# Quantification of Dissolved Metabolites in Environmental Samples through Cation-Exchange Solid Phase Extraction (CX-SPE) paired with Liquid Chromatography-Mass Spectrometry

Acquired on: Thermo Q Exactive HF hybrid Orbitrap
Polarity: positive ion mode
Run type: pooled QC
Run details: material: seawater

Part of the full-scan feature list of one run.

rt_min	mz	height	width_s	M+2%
0.10	214.090	5.1e7	4	5
0.10	85.040	2.2e7	4	-
0.10	84.056	2.1e7	4	-
0.10	158.027	6.3e6	4	4
0.10	124.087	5.6e6	3	-
0.10	81.045	4.5e6	4	-
0.10	141.001	2.0e6	4	4
0.10	61.029	1.7e6	3	-
0.10	68.050	1.5e6	4	-
0.10	77.039	8.8e5	4	-
0.10	99.056	8.7e5	4	-
0.10	98.072	6.1e5	4	-
0.10	212.074	5.2e5	5	-
0.10	223.064	4.5e5	3	-
0.10	91.055	4.3e5	4	-
0.10	100.040	3.8e5	4	-
0.10	219.048	3.6e5	4	-
0.10	95.050	3.0e5	4	-
0.10	105.045	3.0e5	4	-
0.10	391.284	2.6e5	15	-
0.10	83.086	2.3e5	4	-
0.10	72.045	2.2e5	4	-
0.10	69.045	2.2e5	5	-
0.10	71.050	2.1e5	4	-
0.10	101.060	2.0e5	3	-
0.10	109.029	1.9e5	3	-
0.10	138.066	1.7e5	5	-
0.10	107.050	1.7e5	6	-
0.10	97.029	1.6e5	4	-
0.12	60.045	6.6e5	6	-
0.14	74.097	3.9e7	4	-
0.14	111.092	1.4e7	3	-
0.14	88.076	3.0e6	5	-
0.14	97.077	1.5e6	3	-
0.14	85.077	7.7e5	5	-
0.14	114.092	7.3e5	6	-
0.14	70.066	5.1e5	9	-
0.14	109.076	4.4e5	88	-
0.14	67.042	3.2e5	4	-
0.14	98.097	3.2e5	5	-
0.15	90.092	7.3e6	6	-
0.15	72.081	3.1e6	9	-
0.15	338.342	1.0e6	8	3
0.15	101.071	8.2e5	15	-
0.15	428.276	8.1e5	10	-
0.15	102.092	6.9e5	31	-
0.15	73.040	3.9e5	6	-
0.15	86.061	3.7e5	31	-
0.15	61.040	2.8e5	9	-
0.15	153.090	2.7e5	4	-
0.15	113.071	2.5e5	12	-
0.15	94.066	1.7e5	24	-
0.17	296.046	2.4e6	18	-
0.17	118.065	2.1e6	9	-
0.17	270.148	1.5e6	76	7
0.17	149.023	1.4e6	11	-
0.17	93.022	1.3e6	27	-
0.17	231.116	8.3e5	6	6
0.17	382.130	7.2e5	10	-
0.17	100.076	6.0e5	60	-
0.17	177.055	3.8e5	15	-
0.17	257.153	3.2e5	11	-
0.17	194.085	3.1e5	76	-
0.17	269.035	2.9e5	17	-
0.17	223.097	2.9e5	10	-
0.17	341.104	2.9e5	15	-
0.17	396.395	1.8e5	5	-
0.17	285.181	1.5e5	18	-
0.18	110.072	2.0e5	29	-
0.22	309.041	4.2e6	77	-
0.23	354.099	7.4e5	54	-
0.23	95.019	4.4e5	25	-
0.23	441.271	2.5e5	78	-
0.28	93.041	1.9e5	449	-
0.29	91.030	3.2e5	15	-
0.36	128.954	3.3e5	75	-
0.42	62.983	1.7e5	82	-
0.44	87.056	4.0e5	208	-
0.72	125.082	4.8e5	116	-
0.72	411.990	1.9e5	80	-
0.85	110.072	2.0e5	22	-
0.91	367.094	9.9e6	80	-
0.91	340.083	2.3e5	79	-
1.07	214.100	1.9e5	75	-
1.16	445.165	4.2e5	94	-
1.16	91.030	3.5e5	122	-
1.32	429.016	1.7e5	76	-
1.39	336.196	2.8e5	9	-
1.46	328.100	1.5e6	10	4
1.46	473.265	5.1e5	12	4
1.46	236.165	2.5e5	8	-
1.46	415.212	1.9e5	16	-
1.46	341.186	1.7e5	7	-
1.48	283.133	4.0e5	8	-
1.50	280.133	1.2e6	7	3
1.50	265.122	4.0e5	8	-
1.50	328.191	3.3e5	7	-
1.51	237.128	4.7e5	7	-
1.51	432.238	1.8e5	16	-
1.51	460.270	1.7e5	13	-
